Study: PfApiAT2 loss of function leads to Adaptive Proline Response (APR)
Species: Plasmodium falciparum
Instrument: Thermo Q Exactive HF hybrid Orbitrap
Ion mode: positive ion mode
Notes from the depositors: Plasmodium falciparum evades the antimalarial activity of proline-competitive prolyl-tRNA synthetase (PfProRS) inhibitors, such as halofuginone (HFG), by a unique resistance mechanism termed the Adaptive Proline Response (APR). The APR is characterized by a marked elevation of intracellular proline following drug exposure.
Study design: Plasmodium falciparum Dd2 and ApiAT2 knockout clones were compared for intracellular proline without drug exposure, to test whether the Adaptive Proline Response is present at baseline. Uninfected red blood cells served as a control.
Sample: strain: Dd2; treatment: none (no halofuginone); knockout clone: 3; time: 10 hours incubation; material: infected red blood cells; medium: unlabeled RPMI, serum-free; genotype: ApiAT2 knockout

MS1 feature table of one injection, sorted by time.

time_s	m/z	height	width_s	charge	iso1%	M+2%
830	793.263	2.3e5	2	-	-	-
830	755.795	2.1e5	2	-	-	-
830	794.624	4.5e5	2	-	-	-
830	756.682	4.2e5	5	-	-	-
830	756.778	3.2e5	1	-	-	-
830	722.570	3.1e5	2	-	-	-
830	729.193	2.5e5	2	-	-	-
830	717.808	2.3e5	2	-	-	-
830	797.632	2.3e5	7	-	-	-
830	797.314	1.5e6	3	-	-	-
830	757.048	7.0e5	3	-	-	-
830	658.871	4.2e5	3	-	-	-
830	759.449	4.0e5	5	-	-	-
830	798.261	3.8e5	2	-	-	-
830	799.312	3.3e5	2	-	-	-
830	798.630	3.2e5	7	-	-	-
830	754.596	3.2e5	2	-	-	-
830	795.316	2.8e5	2	-	-	-
830	755.493	2.7e5	2	-	-	-
830	720.618	2.6e5	4	-	-	-
831	794.733	4.2e5	3	-	-	-
831	755.696	4.1e5	1	2	76	-
831	658.480	3.1e5	3	-	-	-
831	765.454	2.4e5	3	-	-	-
831	720.332	2.3e5	4	-	-	-
831	758.399	7.7e5	3	-	-	-
831	755.048	4.8e5	2	2	79	-
831	719.663	2.3e5	2	-	-	-
831	720.810	2.3e5	2	-	-	-
831	795.623	2.2e5	8	-	-	-
831	658.654	8.9e5	1	-	-	-
831	758.448	4.6e5	3	-	-	-
831	754.395	3.5e5	4	-	-	-
831	687.954	3.5e5	2	-	-	-
831	687.908	3.0e5	1	-	-	-
831	605.921	2.6e5	1	-	-	-
832	756.593	5.3e5	3	-	-	-
832	722.428	4.9e5	7	-	-	-
832	720.477	4.0e5	4	-	-	-
832	754.498	2.6e5	4	-	-	-
